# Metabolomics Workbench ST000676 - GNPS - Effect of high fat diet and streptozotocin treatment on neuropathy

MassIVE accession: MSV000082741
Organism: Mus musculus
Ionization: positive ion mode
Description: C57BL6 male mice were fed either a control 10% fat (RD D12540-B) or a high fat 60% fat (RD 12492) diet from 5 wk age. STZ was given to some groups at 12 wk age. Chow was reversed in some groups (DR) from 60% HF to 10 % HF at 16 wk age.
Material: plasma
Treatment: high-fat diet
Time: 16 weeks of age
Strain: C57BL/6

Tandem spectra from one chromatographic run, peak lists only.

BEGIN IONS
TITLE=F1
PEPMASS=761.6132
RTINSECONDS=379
184.0736 100
185.0767 55
186.0782 43
759.1473 8
187.0811 7
125.0004 3
END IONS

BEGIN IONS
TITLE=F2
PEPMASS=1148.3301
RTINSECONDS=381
780.5515 100
758.5680 98
1148.3413 30
784.5858 22
759.5725 13
781.5563 10
184.0730 9
759.5382 6
746.5727 5
597.4649 5
781.5304 4
721.5002 3
809.5988 3
785.5731 3
756.1437 3
END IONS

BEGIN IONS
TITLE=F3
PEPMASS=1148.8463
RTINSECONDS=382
758.5725 100
780.5469 55
759.5722 37
781.5455 25
1148.8486 24
808.5875 15
784.5891 12
722.4935 11
781.5764 10
782.5645 10
184.0759 9
721.4631 7
760.5590 7
1131.8760 5
782.5303 3
758.6296 3
END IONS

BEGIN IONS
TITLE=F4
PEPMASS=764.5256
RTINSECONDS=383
764.5275 100
623.5031 91
579.5333 61
END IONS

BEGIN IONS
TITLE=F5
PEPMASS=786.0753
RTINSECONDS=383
184.0727 100
185.0756 33
124.9999 7
186.0774 5
783.0837 4
END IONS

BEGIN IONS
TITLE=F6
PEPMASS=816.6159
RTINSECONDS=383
758.5696 100
816.6091 72
808.5852 18
184.0726 17
784.5911 3
END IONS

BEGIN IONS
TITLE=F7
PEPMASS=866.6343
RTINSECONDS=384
808.5856 100
866.6282 47
184.0725 11
END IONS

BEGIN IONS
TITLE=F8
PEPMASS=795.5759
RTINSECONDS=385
784.5873 100
795.5791 51
785.5829 21
184.0720 19
747.4922 16
623.5019 10
748.4980 4
626.5250 3
END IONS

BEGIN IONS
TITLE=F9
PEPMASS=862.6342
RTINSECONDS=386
862.6335 100
806.5707 43
184.0720 11
780.5510 7
END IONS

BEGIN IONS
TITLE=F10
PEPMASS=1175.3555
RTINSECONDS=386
784.5857 100
785.5893 72
1175.3583 54
806.5723 54
807.5699 34
758.5690 34
808.5848 34
780.5494 32
782.5717 22
759.5797 20
781.5552 20
184.0718 19
807.5979 14
786.5847 13
760.5862 7
746.5822 6
747.5934 5
746.5574 3
END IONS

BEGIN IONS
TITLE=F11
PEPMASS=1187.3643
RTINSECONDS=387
806.5666 100
784.5847 78
1187.3628 32
807.5672 17
785.5865 13
772.5822 5
747.4932 5
184.0726 5
808.5801 4
END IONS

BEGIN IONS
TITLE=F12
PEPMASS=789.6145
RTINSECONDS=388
789.6052 100
184.0719 10
772.5886 10
784.5878 9
186.0779 3
185.0755 3
730.4891 2
785.6003 2
648.5126 1
773.5812 1
611.5068 1
623.4883 1
735.4825 1
747.4986 1
774.5889 1
187.0819 1
370.3568 1
784.5381 1
END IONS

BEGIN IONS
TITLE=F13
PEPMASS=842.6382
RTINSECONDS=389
784.5853 100
842.6330 31
184.0724 10
END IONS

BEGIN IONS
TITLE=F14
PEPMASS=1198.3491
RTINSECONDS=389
1198.3567 100
806.5690 99
784.5843 31
792.5877 24
793.5947 19
785.5829 17
808.5732 11
794.5854 9
807.5797 9
184.0738 5
804.5417 5
830.5770 5
747.4778 5
780.5483 4
830.5422 4
807.5401 4
807.6093 4
831.5756 4
END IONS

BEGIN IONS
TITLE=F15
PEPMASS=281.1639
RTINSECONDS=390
151.0283 100
150.0263 84
149.0233 56
281.1650 27
207.0914 20
206.0897 9
121.0286 4
205.0838 3
123.0328 3
END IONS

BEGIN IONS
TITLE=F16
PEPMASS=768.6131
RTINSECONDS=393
579.5329 100
184.0724 11
751.5480 10
627.5261 4
END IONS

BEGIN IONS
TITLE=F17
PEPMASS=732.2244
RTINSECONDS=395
184.0733 100
185.0764 15
714.6005 4
END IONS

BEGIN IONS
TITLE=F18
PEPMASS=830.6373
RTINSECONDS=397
772.5846 100
830.6337 33
184.0728 11
END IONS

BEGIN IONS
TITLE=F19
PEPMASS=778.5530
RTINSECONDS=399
579.5319 100
637.5157 71
184.0718 9
761.5931 8
760.5886 5
773.6016 4
609.5255 3
END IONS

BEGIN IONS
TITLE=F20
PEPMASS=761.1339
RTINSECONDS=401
184.0727 100
185.0751 20
124.9999 10
759.1622 6
86.0975 5
184.9617 4
758.1611 3
496.3400 3
END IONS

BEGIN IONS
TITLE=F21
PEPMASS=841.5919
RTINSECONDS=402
841.6034 100
785.5911 82
184.0731 35
656.5600 13
784.5829 12
783.5740 8
758.5613 5
185.0708 5
656.5933 4
838.5255 3
END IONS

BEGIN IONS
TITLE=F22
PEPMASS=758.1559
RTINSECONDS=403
184.0731 100
185.0763 7
END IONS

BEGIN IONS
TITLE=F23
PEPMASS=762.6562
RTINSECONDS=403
184.0733 100
185.0760 59
186.0778 35
760.1614 14
125.0002 7
END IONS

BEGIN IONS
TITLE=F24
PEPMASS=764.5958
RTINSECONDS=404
764.5980 100
579.5355 20
184.0733 10
185.0764 5
186.0779 5
187.0807 1
END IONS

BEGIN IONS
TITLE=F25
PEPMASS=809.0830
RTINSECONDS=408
750.5043 100
184.0729 65
786.5983 61
626.5201 61
749.5065 54
625.5148 52
603.5322 15
604.5416 14
146.9817 13
809.0797 12
760.5787 10
788.6008 8
783.5742 8
579.5305 8
773.5266 7
787.6108 6
761.5825 6
782.5761 5
END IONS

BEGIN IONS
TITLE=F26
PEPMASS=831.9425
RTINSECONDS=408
811.5983 100
773.5076 80
810.6000 73
649.5173 67
184.0730 39
812.6071 20
627.5403 6
829.9200 4
185.0748 4
786.6060 4
END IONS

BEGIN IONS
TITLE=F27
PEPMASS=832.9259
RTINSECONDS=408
773.5065 100
649.5157 93
812.6070 12
811.6097 11
650.5208 11
774.5191 10
810.5977 9
627.5355 9
184.0727 8
787.5953 4
813.6265 4
146.9816 3
END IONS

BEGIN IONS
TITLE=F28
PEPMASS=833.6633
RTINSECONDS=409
774.5101 100
650.5157 89
184.0726 28
810.5918 27
649.5139 14
773.5010 13
811.6028 7
628.5371 6
797.5110 5
673.5145 4
END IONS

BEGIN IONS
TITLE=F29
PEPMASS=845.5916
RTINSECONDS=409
787.6036 100
786.6017 13
184.0717 11
END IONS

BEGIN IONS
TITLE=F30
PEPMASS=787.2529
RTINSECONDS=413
184.0724 100
185.0749 26
785.0942 13
124.9999 9
184.9612 4
86.0975 4
524.3721 3
525.3735 3
END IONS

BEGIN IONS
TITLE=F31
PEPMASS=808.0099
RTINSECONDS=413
787.6026 100
786.6002 80
184.0728 34
788.6046 34
749.5042 32
625.5177 19
603.5374 4
185.0748 4
END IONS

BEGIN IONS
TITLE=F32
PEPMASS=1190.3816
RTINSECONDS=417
808.5825 100
786.6006 72
1190.3872 25
809.5873 13
787.6036 9
749.5087 6
184.0733 4
END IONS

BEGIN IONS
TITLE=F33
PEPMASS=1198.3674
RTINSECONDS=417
1198.3671 100
787.6030 27
788.6024 20
786.5977 19
789.6102 8
184.0734 2
805.5671 2
808.5946 2
809.5815 2
502.3302 1
790.6193 1
834.5923 1
506.3573 1
810.5980 1
806.0756 1
END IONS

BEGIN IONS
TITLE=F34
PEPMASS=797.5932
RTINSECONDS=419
786.5999 100
184.0731 75
787.6064 16
738.5111 14
614.5219 11
749.5079 10
625.5154 8
608.5745 7
185.0749 7
628.5406 5
END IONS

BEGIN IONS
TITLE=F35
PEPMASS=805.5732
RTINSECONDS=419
805.5762 100
747.6160 25
184.0734 9
502.3283 8
747.5850 7
786.6004 6
506.3591 5
797.5895 4
796.5739 4
622.5596 4
746.5740 4
776.6097 3
787.6658 3
622.4672 2
746.4670 2
787.5965 2
663.9421 2
603.5327 2
END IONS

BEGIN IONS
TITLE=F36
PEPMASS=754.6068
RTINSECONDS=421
613.5466 100
736.6091 81
574.5573 40
262.2531 21
556.5447 11
612.5457 9
611.5364 6
592.5612 6
264.2683 5
737.5619 4
369.3474 4
END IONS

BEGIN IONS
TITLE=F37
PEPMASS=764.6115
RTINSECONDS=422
764.6101 100
579.5328 45
623.5374 21
184.0719 13
END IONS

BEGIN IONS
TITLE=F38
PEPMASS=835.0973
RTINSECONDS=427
776.5280 100
652.5356 69
775.5225 57
651.5311 50
184.0729 36
835.0994 18
630.5524 11
812.6184 11
629.5489 9
146.9810 7
832.9318 7
747.6101 3
END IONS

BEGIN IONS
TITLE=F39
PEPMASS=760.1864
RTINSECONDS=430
184.0728 100
185.0760 14
742.6329 4
END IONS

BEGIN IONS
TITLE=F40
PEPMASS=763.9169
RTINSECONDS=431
184.0726 100
185.0753 43
761.1690 12
124.9996 8
86.0975 3
END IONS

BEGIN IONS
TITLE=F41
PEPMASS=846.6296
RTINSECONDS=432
846.6281 100
788.6165 86
184.0721 14
787.5256 6
663.5277 5
763.6031 5
END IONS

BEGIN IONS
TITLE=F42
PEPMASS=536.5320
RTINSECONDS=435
536.5284 100
265.2701 18
266.2742 11
264.2687 10
518.5244 6
282.2820 3
283.2862 3
253.2713 2
284.2805 2
506.5149 2
281.0464 1
415.0471 1
519.1371 1
252.2640 1
254.2706 1
271.2791 1
534.8407 1
415.0321 1
END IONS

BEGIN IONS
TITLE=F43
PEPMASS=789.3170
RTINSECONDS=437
184.0722 100
185.0749 36
787.1008 16
124.9997 8
525.3748 4
86.0975 4
END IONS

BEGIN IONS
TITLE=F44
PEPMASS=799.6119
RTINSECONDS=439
788.6160 100
184.0725 50
789.6221 17
751.5263 11
627.5340 7
185.0758 6
END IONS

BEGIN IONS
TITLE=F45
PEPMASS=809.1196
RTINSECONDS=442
749.5643 100
184.0730 86
750.5684 73
625.5703 71
748.5654 34
626.5693 32
750.5172 26
626.5186 20
624.5748 19
580.5305 15
780.5373 15
185.0734 12
751.5112 11
722.5474 11
640.5576 9
785.6398 9
784.5682 9
782.5726 8
END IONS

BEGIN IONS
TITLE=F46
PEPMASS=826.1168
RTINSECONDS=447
814.6300 100
815.6323 86
184.0726 62
826.1232 51
777.5394 9
778.5392 9
654.5557 6
185.0772 6
816.6318 5
767.5248 4
653.5603 4
END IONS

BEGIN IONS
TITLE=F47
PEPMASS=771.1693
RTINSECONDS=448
630.5594 100
184.0695 49
630.6429 44
712.5639 19
712.5831 19
712.5153 19
369.3738 18
566.5561 17
438.8036 10
712.5378 6
END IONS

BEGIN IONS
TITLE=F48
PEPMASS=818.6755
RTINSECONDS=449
760.5834 100
184.0726 92
815.6314 54
814.6335 35
762.5982 27
185.0767 20
186.0782 19
800.6752 17
799.6571 17
799.6840 14
759.5142 12
795.6288 9
800.5621 9
801.6530 8
763.5815 7
759.5636 6
758.5054 6
800.6390 5
END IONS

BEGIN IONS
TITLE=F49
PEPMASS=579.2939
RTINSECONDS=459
301.1409 100
579.2900 18
END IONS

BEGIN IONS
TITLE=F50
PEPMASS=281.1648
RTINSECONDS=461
151.0279 100
150.0258 84
149.0225 53
281.1638 23
207.0908 15
206.0882 9
205.0870 4
123.0325 3
122.0296 3
121.0276 3
END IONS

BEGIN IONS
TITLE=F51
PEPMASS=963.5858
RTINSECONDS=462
963.5885 100
685.4270 69
685.4513 51
301.1366 14
946.6959 8
928.7112 8
685.4959 5
946.6569 4
848.6639 4
790.6315 3
END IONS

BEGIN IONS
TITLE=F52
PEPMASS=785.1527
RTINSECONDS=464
184.0737 100
643.5960 95
644.6006 91
642.5830 42
185.0797 15
760.5640 13
123.0935 9
623.6078 8
124.9978 8
642.6229 6
END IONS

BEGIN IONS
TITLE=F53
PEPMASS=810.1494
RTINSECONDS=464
751.5823 100
750.5782 69
626.5849 49
627.5907 45
810.1542 8
184.0723 8
808.0786 5
END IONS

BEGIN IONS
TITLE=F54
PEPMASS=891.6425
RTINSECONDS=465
891.6542 100
809.6513 85
750.5806 21
626.5825 6
804.5864 4
END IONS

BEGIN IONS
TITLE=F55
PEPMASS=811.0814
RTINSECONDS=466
751.5806 100
627.5861 58
752.5835 26
184.0722 13
626.5813 10
750.5756 10
628.5884 10
787.6707 6
END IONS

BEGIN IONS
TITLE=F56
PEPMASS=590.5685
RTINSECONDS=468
590.5674 100
195.1231 19
310.3100 5
391.3400 3
133.0844 3
573.4016 2
89.0596 2
430.3761 2
291.2326 2
177.1117 2
573.3802 1
377.3383 1
308.2911 1
573.5559 1
446.3783 1
447.2374 1
377.3062 1
END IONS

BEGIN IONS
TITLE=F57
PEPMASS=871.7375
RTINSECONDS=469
813.6823 100
871.7320 23
184.0725 13
END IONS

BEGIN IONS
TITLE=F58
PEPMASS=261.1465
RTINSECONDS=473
98.9762 100
141.0044 43
160.0323 38
159.9981 32
174.1182 27
159.0301 26
220.0597 23
141.0123 12
99.9798 10
226.1436 8
158.9990 6
END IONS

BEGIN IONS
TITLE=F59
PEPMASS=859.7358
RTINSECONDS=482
801.6828 100
184.0721 12
END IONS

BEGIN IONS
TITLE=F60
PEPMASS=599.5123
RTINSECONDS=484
599.5160 100
231.1001 42
59.0625 28
581.5343 11
581.5781 7
370.3592 7
369.3495 5
282.2786 5
453.3329 4
413.2708 4
581.5624 3
477.8575 3
END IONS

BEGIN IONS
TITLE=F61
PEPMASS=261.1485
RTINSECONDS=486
244.1435 100
98.9747 62
159.0294 52
159.0030 35
178.0950 18
139.9978 16
99.9792 14
88.1091 9
243.1246 7
END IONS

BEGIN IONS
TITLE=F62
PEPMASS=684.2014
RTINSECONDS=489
684.2012 100
429.0883 18
341.0162 11
355.0689 8
221.0828 4
616.1785 2
666.6383 2
281.0500 2
266.9993 1
207.0298 1
638.1639 1
400.9833 1
489.0638 1
295.1037 1
643.2974 1
638.1371 1
580.5382 1
END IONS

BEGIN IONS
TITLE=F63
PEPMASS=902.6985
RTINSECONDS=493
902.6964 100
815.6988 55
844.6782 23
184.0718 10
843.6021 3
820.6681 3
END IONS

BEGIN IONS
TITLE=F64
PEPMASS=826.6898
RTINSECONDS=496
815.7029 100
184.0722 19
816.6993 14
778.6168 9
778.5928 9
654.6199 8
548.4958 8
475.4154 7
768.5776 6
779.6190 5
419.3376 5
279.1643 4
655.6324 4
809.6078 4
END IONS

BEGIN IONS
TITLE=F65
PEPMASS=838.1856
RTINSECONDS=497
779.6105 100
778.6063 47
655.6198 46
654.6138 31
838.1833 12
END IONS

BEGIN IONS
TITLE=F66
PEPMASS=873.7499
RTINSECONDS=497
815.6964 100
786.6067 14
184.0725 13
END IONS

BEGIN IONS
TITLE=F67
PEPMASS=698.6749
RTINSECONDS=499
698.6747 100
369.3520 20
639.1599 8
59.0627 6
88.1127 3
680.6516 3
681.5927 2
663.5594 2
595.1706 2
295.2266 2
638.1586 2
657.1502 2
425.3229 1
367.3455 1
622.5997 1
681.4457 1
601.5250 1
370.3448 1
END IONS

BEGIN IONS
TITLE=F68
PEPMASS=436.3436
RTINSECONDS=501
436.3380 100
149.0212 53
419.3142 48
391.2710 32
377.1280 29
391.2961 21
395.1037 10
377.1444 9
167.0311 9
261.0427 9
88.1140 8
293.1432 6
261.0497 4
113.1322 3
419.3722 2
85.1000 2
279.1511 2
279.1652 2
END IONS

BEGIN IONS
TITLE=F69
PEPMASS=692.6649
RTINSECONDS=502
414.2682 100
413.2643 62
692.6553 34
301.1391 29
302.1435 18
END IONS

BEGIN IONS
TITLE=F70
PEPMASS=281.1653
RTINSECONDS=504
151.0279 100
150.0253 95
149.0226 58
281.1650 23
207.0911 17
206.0873 8
122.0308 5
121.0286 4
205.0862 3
END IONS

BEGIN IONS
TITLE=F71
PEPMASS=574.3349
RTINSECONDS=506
279.1588 100
149.0231 46
205.0844 39
574.3372 8
296.1846 5
END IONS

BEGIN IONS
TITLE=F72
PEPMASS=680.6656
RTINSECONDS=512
680.6673 100
663.4550 25
59.0624 16
607.3902 7
604.6047 5
551.3294 5
495.2675 4
662.6501 2
622.6081 1
264.2669 1
439.2059 1
369.3551 1
END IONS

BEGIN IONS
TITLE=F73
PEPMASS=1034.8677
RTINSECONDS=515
644.5934 100
1034.8674 75
413.2648 13
END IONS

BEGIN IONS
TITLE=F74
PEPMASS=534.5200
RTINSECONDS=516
534.5251 100
264.2705 33
516.5128 18
439.1279 9
282.2815 7
252.2706 4
397.0415 3
294.2806 3
144.1173 2
239.1264 2
517.3211 2
517.5041 2
294.2674 2
163.0663 1
517.3452 1
457.1487 1
457.2875 1
END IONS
